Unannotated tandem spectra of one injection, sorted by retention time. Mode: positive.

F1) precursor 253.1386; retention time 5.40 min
strong (>30%): 141.1037 235.2093 253.1368
medium (5-30%): 85.0600 109.0954 120.0859 124.1128 140.0391 193.1892 196.0601 211.1060 235.1447

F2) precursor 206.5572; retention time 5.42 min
strong (>30%): 105.0329
medium (5-30%): 77.0380 106.0399 161.9912 170.0155 176.9986 180.0899 197.0117
weak (<5%): 106.9021 186.2376 197.2070

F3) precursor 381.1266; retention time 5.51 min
strong (>30%): 379.2425 379.2713
medium (5-30%): 107.0823 155.1066 171.0704 172.0935 181.1211 187.0748 221.1980 222.9777 239.1013 249.1964 253.1134 259.2215 278.1509 279.2353 323.2788 343.2390 344.2831 347.2001 349.1714 351.1703 359.1266 361.1736 361.2737 362.2701 363.2794 365.2265

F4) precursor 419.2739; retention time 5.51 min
strong (>30%): 419.2726
medium (5-30%): 99.0798 105.0720 245.1495 271.0976 377.1358 412.6847 417.2572
weak (<5%): 93.0688 203.1395 237.1190 255.0195 276.1907 279.1365 297.2069 323.2272 331.1976 331.2639 353.0680 359.1437 378.1346 385.3148 397.2351 399.1876 401.3210 413.1329 417.0575 417.1958

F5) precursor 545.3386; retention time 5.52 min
strong (>30%): 543.3347 545.3426
medium (5-30%): 137.0971 143.0975 166.0462 183.1406 207.1505 207.1769 219.0988 219.1239 239.1647 240.1254 249.0146 253.0678 257.1945 280.1771 280.2484 315.1775 319.1161 343.2103 377.2748 385.2212 387.2251 429.2678 449.3098 527.3528 528.3196 543.2865

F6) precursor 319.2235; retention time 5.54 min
strong (>30%): 319.2226
medium (5-30%): 93.0695 97.0674 97.1113 109.0977 135.1242 155.0831 164.1163 171.0681 179.1174 183.0700 185.1180 187.1161 227.1816 277.1748 295.1991 299.1606 299.2287 299.2835 300.2363 300.2604 302.2068 303.2342 317.2230 317.2644
weak (<5%): 97.0952 205.0859 227.0444

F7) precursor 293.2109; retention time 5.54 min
strong (>30%): 293.2070
medium (5-30%): 95.0849 111.0813 147.1201 160.0599 163.1111 163.1496 165.0822 167.1298 167.1486 195.1616 201.1161 207.0596 229.1806 239.1824 244.1315 277.1775 279.1326 291.2848

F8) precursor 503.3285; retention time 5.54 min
strong (>30%): 200.0952 501.3135
medium (5-30%): 125.0924 129.0527 150.0708 177.1097 185.1045 189.1512 190.1797 191.1560 209.1488 211.1110 212.1305 225.1650 231.0997 232.1809 235.1508 257.1440 259.1035 281.2012 295.1423 305.2187 307.2291 314.2151 386.2373 485.3366 487.2827 501.2599

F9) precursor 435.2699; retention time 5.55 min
strong (>30%): 435.2689
medium (5-30%): 105.0672 111.9811 129.0571 152.0570 165.0964 167.0670 179.1444 199.0948 209.1421 211.0828 216.1556 224.0989 231.2198 237.1111 252.0959 254.0965 271.2120 299.2474 331.1938 333.1394 357.0856 396.2950 397.2136 402.0080 411.1891 433.2497 433.2929

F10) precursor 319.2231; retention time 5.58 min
strong (>30%): 319.2270
medium (5-30%): 85.0954 110.1012 123.1121 127.1088 155.1395 157.0967 163.0755 169.1194 189.0445 193.1127 201.0128 203.0515 207.1155 209.1793 211.0352 221.0976 259.2231 260.1699 277.1509 277.1810 289.1634 295.1962 301.2014 302.2117 302.2341 317.1792 317.2216

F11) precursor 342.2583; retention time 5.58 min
strong (>30%): 103.0397 106.0506
medium (5-30%): 88.0422 99.0853 105.0296 107.0686 109.0999 121.1043 123.0879 137.0980 151.1178 151.1432 163.0779 163.1497 164.0771 187.1083 193.1600 221.1635 237.2212 240.2244 241.1811 245.1059 250.2391 281.1285 282.1729 295.2330 324.1911 332.2251

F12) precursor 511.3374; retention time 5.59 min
strong (>30%): 511.3403
medium (5-30%): 97.1079 125.0954 153.0946 170.0926 177.1113 191.1304 201.1574 207.1385 209.1093 237.0485 247.1310 263.1350 273.2296 293.1725 297.1034 305.2107 331.1890 369.2184 393.1977 405.1654 435.2656 438.3499 459.3189 491.3432 493.2681 509.3125 509.3553

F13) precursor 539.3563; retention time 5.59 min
strong (>30%): 97.1058 107.0905 125.0995 164.1092 182.1224 189.1343 233.0492 255.1368 261.0973 292.2150 306.1461 329.2141 339.2312 405.2719 465.2950 469.3038 475.1779 498.4802 522.3182 537.2966
medium (5-30%): 96.0588 255.0659 259.1396 284.1530 362.1727 470.3321 505.3133 523.3971

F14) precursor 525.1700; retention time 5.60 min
strong (>30%): 525.1719
medium (5-30%): 143.1037 155.1069 249.2080 333.0810 522.3471 523.2811 523.3406
weak (<5%): 95.0516 119.0889 123.1123 125.0981 151.1045 173.0980 181.1450 193.1157 208.0953 232.1800 247.0842 251.1046 263.2013 269.2195 292.1542 293.1987 297.1483 467.2418 505.2822 509.3217

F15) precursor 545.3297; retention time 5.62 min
strong (>30%): 181.1153 265.1164 277.1864 543.3295 545.3337
medium (5-30%): 87.0412 101.0757 148.0820 171.1300 189.1307 214.1227 226.1583 234.1212 235.1704 253.1416 264.1634 277.1551 277.2209 297.2099 305.1347 323.1368 331.1820 337.0999 403.2838 429.2425 489.3311 511.3496 523.2510

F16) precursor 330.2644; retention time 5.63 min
strong (>30%): 106.0470 123.1146 129.0908 135.1185 149.0602 169.1593 183.1002 215.1516 218.0911 265.2132 292.2286 313.1881
medium (5-30%): 133.0982 163.1096 166.1361 215.1306 223.0688 223.1189 225.2145 237.2474 238.2365 247.0842 251.1645 269.1381 270.2101 293.1997 328.1252 328.2564

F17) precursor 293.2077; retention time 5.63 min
strong (>30%): 293.2054
medium (5-30%): 93.0582 95.0498 123.0368 151.1152 161.1343 181.0911 199.1306 211.1705 223.1289 224.1399 237.1416 253.0681 257.1789 258.1938 263.0766 275.1493 275.1883 277.2423
weak (<5%): 109.0706 141.1620 147.0734 165.1290 210.1132 253.2046 276.1493 288.1615

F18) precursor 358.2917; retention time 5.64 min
strong (>30%): 98.1068 104.0749 107.0818 130.0433 160.9990 171.1359 213.1565 241.1806 243.1170 249.9332 254.1716 265.2057 290.1794 291.2023 296.2023 310.0995 313.2210 319.2193 323.2180 323.3376 325.3158 339.2714 339.3197 341.2534 341.2878 356.2251 356.2778
medium (5-30%): 319.1813

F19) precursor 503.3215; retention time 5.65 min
strong (>30%): 503.3188
medium (5-30%): 501.2914
weak (<5%): 110.0733 115.0774 137.0971 137.1338 155.1155 168.1121 177.0924 179.1087 179.1529 199.1713 227.1357 233.0918 235.1366 239.1586 257.1346 273.0858 279.1982 291.1956 299.2012 317.1821 399.2467 402.2932 420.0202 445.2846 449.2661 468.3289

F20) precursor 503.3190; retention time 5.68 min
strong (>30%): 503.3224
medium (5-30%): 159.1254 199.1537 199.1735 261.1410 501.3071
weak (<5%): 117.0900 139.0834 167.1039 171.1019 186.1391 194.1295 200.1736 202.1733 210.1170 219.1146 233.0808 233.1678 235.1787 236.1613 261.0980 319.2132 331.2057 333.3159 347.1856 399.2386 485.2725 501.3792

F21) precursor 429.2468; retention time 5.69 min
strong (>30%): 429.2408
medium (5-30%): 199.1697 275.1133 349.2986
weak (<5%): 98.9818 107.0847 124.0848 132.0880 163.0907 165.0857 179.1095 181.1074 197.1131 225.1516 251.1842 285.1840 312.2499 367.1372 385.1416 388.3201 391.1559 411.2930 412.2135 422.1397 427.2040 427.2628 427.3120 427.3575

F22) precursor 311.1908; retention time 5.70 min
strong (>30%): 293.2035 294.2022
medium (5-30%): 81.0678 85.1026 99.0806 99.1171 101.0902 105.0685 136.1188 139.1006 142.9992 153.1183 186.1041 189.1023 189.1594 193.0860 193.1322 196.1242 221.0349 233.2007 251.1581 251.1811 253.0943 263.2195 275.1977 277.1794 293.1612 309.1696

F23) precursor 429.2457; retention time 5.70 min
strong (>30%): 97.0662 98.9830 99.0415 109.1020 119.0952 160.1278 184.0766 189.0843 193.1309 199.1649 230.1190 244.2292 246.0971 261.1708 275.1087 277.1815 286.0805 307.2364 320.9128 324.3211 349.2918 367.1459 385.1361 409.2189 413.1882 413.2741
medium (5-30%): 393.2485 409.3528

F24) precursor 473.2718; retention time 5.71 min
strong (>30%): 473.2694
medium (5-30%): 99.0419 132.1002 177.1143 183.0576 186.1334 201.1781 212.1304 215.1932 236.1574 237.1519 237.1720 269.1719 286.1471 286.2521 309.2246 319.1295 367.1221 385.1384 388.1523 415.2518 416.2675 428.1812 435.3203 452.3122 456.3453 471.2657 471.3195

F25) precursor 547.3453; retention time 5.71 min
strong (>30%): 545.3045 545.3490 547.3526
medium (5-30%): 81.0637 121.1065 133.0754 142.0769 155.1063 169.1275 173.0568 181.0815 205.1966 206.1146 209.1555 235.1422 255.2136 263.1365 281.1854 290.1545 292.2478 295.2189 303.2327 304.2218 329.1930 369.2153 448.3396 477.3539 529.3693

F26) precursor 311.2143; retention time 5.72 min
strong (>30%): 293.2100
medium (5-30%): 90.0431 99.0838 105.0675 109.1052 113.1245 115.0883 119.0837 128.1600 130.9900 133.0983 175.1130 175.1511 177.1086 181.0732 185.1281 192.1473 201.1157 249.2207 259.2359 273.1468 275.2022 294.2078 295.1172 295.2069 295.2292 309.1465 309.2328

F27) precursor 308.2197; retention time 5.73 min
strong (>30%): 164.1043 308.2158
medium (5-30%): 97.0973 99.0781 100.0814 117.0726 123.1150 163.0902 169.1934 176.9963 177.1278 189.1002 192.1379 193.1262 219.1488 242.2002 245.1976 249.0860 264.2092 266.1107 275.1870 288.1657 290.2143 291.1968 291.2332 292.2553 303.1484

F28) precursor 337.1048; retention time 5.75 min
strong (>30%): 121.0674 125.0888 127.1094 181.0828 193.1663 223.0993 229.1542 234.1803 249.1092 260.0598 275.1661 275.1849 277.1620 290.2014 294.1985 301.1756 319.1606 335.1860 335.2209
medium (5-30%): 109.1042 121.0350 318.1946

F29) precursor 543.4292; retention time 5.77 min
strong (>30%): 272.2237
medium (5-30%): 90.0552 91.0600 133.0628 175.1566 201.1725 231.1922 238.1707 242.0843 245.1400 247.1337 259.1538 267.1163 273.2285 295.2235 313.1493 327.2509 333.2018 351.2057 469.2842 481.2881 541.2736 541.3398
weak (<5%): 290.1808 307.1919 357.2274 392.2556 489.3810

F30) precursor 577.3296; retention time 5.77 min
strong (>30%): 125.1338 135.1181 137.0981 167.1019 205.0798 240.9881 267.1120 267.1841 275.1283 295.1789 313.0585 337.1077 349.1970 352.2141 372.1767 418.1592 422.2853 442.2024 574.3523 574.4218 575.2928 575.3699 575.4167
medium (5-30%): 85.0645 307.1889 309.1330 421.2359 507.3201

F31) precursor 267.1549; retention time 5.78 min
strong (>30%): 267.1521
medium (5-30%): 93.0807 95.0823 113.0922 125.1379 137.0903 147.1157 185.1354 192.1750 195.1043 205.1934 207.1233 209.1187 231.1370 231.2188 249.1485 249.1756 249.2159 249.2481 251.1988
weak (<5%): 203.1242

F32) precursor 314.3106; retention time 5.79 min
strong (>30%): 296.2950
medium (5-30%): 123.1265 139.1260 149.0348 149.0564 150.0421 185.0246 193.1322 199.0518 217.2186 221.1933 266.2691 278.2876 279.2910 294.2659 297.2635 297.3022
weak (<5%): 117.0327 156.2014 162.1468 165.1354 210.0761 253.1318 268.1466 295.2414 296.3424 296.6981 298.3055

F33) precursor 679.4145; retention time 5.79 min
strong (>30%): 679.4155
medium (5-30%): 135.0784 177.1069 193.1495 309.1357 319.1855 321.1803 365.2257 419.1916 468.2184 491.3101 492.3115 597.9453 676.4403 677.3266 677.3760
weak (<5%): 147.1183 243.1741 245.1317 260.1406 261.1511 265.0976 293.1929 374.2329 433.2459 438.2807 451.2794 491.3564

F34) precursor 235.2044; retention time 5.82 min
strong (>30%): 235.2076
medium (5-30%): 97.0665 107.0885 121.1010 124.1267 125.0946 137.1391 138.1037 164.9997 201.1624 207.0586 217.2010 233.0765

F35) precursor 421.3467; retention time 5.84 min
strong (>30%): 96.0829 111.1288 112.0863 127.1456 134.1002 156.0742 173.0929 180.9878 203.1734 206.1222 231.1424 235.0558 235.1334 243.1129 251.1958 263.1702 265.2524 269.0936 279.0972 296.2979 320.2748 325.2755 336.2470 373.2362 374.2619 405.3194 419.2157 419.2745

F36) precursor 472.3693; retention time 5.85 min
strong (>30%): 111.0616 152.1239 224.9942 236.1407 251.0567 295.2153
medium (5-30%): 144.1094 165.0889 169.0879 195.0286 201.1519 217.1229 217.1643 223.1516 237.1639 278.0907 305.1404 314.2760 323.2206 354.2588 373.2002 375.2554 395.2980 411.1743 452.1955 457.2819 469.2772 470.3332

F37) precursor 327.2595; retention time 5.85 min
strong (>30%): 117.0536 285.2685
medium (5-30%): 97.1040 99.0860 109.0991 111.1091 118.0619 119.0871 121.0974 135.0703 175.0662 191.0965 197.0947 203.1013 226.0745 229.1041 239.2084 251.1138 258.2502 261.1957 273.1885 279.2189 307.2380 307.2618 310.2167 325.1662 325.2307 325.2814

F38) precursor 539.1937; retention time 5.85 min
strong (>30%): 131.0911 136.0479 143.1057 193.0850 201.1661 205.1150 205.1703 209.1626 211.8887 212.1931 234.1523 235.1624 243.1256 245.1399 253.1326 256.0837 263.1938 274.1609 281.0400 309.7099 388.2501 459.3274 460.3418 501.2796 504.3263 521.3495 537.2867 537.3743

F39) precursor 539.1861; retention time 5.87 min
strong (>30%): 97.0923 109.0356 148.0831 183.1204 197.1314 209.1259 213.1701 233.1431 240.0339 245.1499 261.1516 289.2007 295.2012 303.1653 309.1903 313.1779 326.1909 355.1270 361.1715 385.2750 412.3195 449.3332 473.9861 503.3264 505.3324 505.4118 536.3917 537.3253

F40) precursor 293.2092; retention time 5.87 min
strong (>30%): 93.0782 135.1292 152.1126 173.1000 174.1411 177.1442 189.1166 189.1840 196.1331 203.1243 205.0309 205.1223 207.1863 217.0968 217.1236 230.0696 239.1236 269.1325 275.1676 275.2047 291.1915 291.2355
medium (5-30%): 217.9773 269.0953 276.1910

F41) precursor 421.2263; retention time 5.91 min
strong (>30%): 341.2696
medium (5-30%): 342.2819
weak (<5%): 242.1594 307.2543 343.2719

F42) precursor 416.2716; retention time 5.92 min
strong (>30%): 319.2832
medium (5-30%): 109.0495 111.1096 113.0918 113.1307 125.0562 135.1125 138.1289 151.0894 219.2135 246.0629 246.1958 259.1208 271.2178 273.1598 285.0271 287.2137 299.0560 299.1609 320.2932 336.3195 359.0548 369.1739 371.2703 392.1757 395.2907 398.2781 414.2762

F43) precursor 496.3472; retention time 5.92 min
strong (>30%): 89.0562 95.0498 125.0934 127.1192 143.0992 165.0941 183.1059 206.1006 236.1237 236.1546 237.1324 242.1277 247.1623 259.1654 271.1660 295.1425 296.1597 306.1873 311.1151 341.2594 349.1615 373.2014 421.2226 433.0200 481.2922 493.2857 493.3177 496.3514

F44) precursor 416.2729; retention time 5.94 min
strong (>30%): 319.2807
medium (5-30%): 133.0857 151.0972 194.9765 320.2827 336.3035
weak (<5%): 97.1040 100.0786 124.9877 139.0755 172.9440 173.0968 187.0240 209.1077 213.1119 215.1499 217.1892 221.1752 232.0454 271.2278 299.2034 305.2477 307.2114 325.2127 335.1817 370.1778 399.3076 399.3492

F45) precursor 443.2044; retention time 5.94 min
strong (>30%): 363.3083 443.2004
medium (5-30%): 133.0872 192.1173 229.2110 425.3246
weak (<5%): 112.1242 121.0987 125.0949 135.0789 139.1502 143.1020 159.1143 185.0664 185.1910 195.1137 197.1291 205.1196 227.1338 257.2409 280.0921 309.0656 364.2990 390.2961 409.3154 423.3254 440.3358 441.3534

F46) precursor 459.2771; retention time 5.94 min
strong (>30%): 236.1539 319.2850 320.2878 363.3120
medium (5-30%): 89.0590 133.0877 155.0367 156.0902 167.1262 170.1981 177.1265 181.1613 190.1293 195.1228 199.0919 215.1487 223.1692 235.1669 237.1684 380.3323 392.1911 421.2919 441.3361 442.3419 443.3079 457.2993 457.3687 459.2791

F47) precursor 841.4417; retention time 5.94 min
strong (>30%): 341.2628 443.2073
medium (5-30%): 128.1150 187.0954 195.1227 241.1988 250.1733 257.1068 261.1450 279.0964 316.3296 334.2467 342.2524 350.1667 379.2589 415.3239 421.2053 421.3046 423.2179 437.2787 444.2020 445.2093 447.3146 455.2372 469.2975 525.2241 761.4616 762.5021

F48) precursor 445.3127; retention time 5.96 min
strong (>30%): 195.1319 363.3193 364.3130 364.3435
medium (5-30%): 89.0541 105.0683 121.0925 125.0949 133.0885 134.0925 151.0905 160.1237 167.1040 169.1967 171.0854 177.1217 179.1038 199.1260 205.1284 230.1235 327.2596 365.3075 409.2929 413.2976 443.1986 443.2462 443.2933 443.3893

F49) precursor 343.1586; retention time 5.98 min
strong (>30%): 163.0793
medium (5-30%): 105.0333 164.0826

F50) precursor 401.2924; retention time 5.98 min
strong (>30%): 401.2891
medium (5-30%): 163.0761
weak (<5%): 99.0801 105.0388 151.0981 164.0737 175.0866 175.1096 199.1407 214.1499 231.1716 243.0499 271.2265 276.1939 295.1891 296.2922 297.2827 297.3100 305.2474 309.1933 319.2940 320.2860 325.1890 347.6974 351.2166 381.3248 399.2505 399.3745

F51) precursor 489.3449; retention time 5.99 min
strong (>30%): 159.1295 487.2256
medium (5-30%): 95.0898 107.0844 139.1113 144.1811 167.1028 173.1297 183.0661 187.1129 189.1680 199.1420 206.1047 207.1258 216.1902 237.1192 239.1586 247.1609 286.1581 287.2397 289.1432 291.2514 295.2514 345.2444 367.2745 407.2689 469.3610 471.3187

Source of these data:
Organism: Homo sapiens
Instrument: maXis
Preparation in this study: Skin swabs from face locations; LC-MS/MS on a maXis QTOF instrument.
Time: day 1, 0 hours after first use
Treatment: Colgate facial cleanser
Material: facial skin swab
Project: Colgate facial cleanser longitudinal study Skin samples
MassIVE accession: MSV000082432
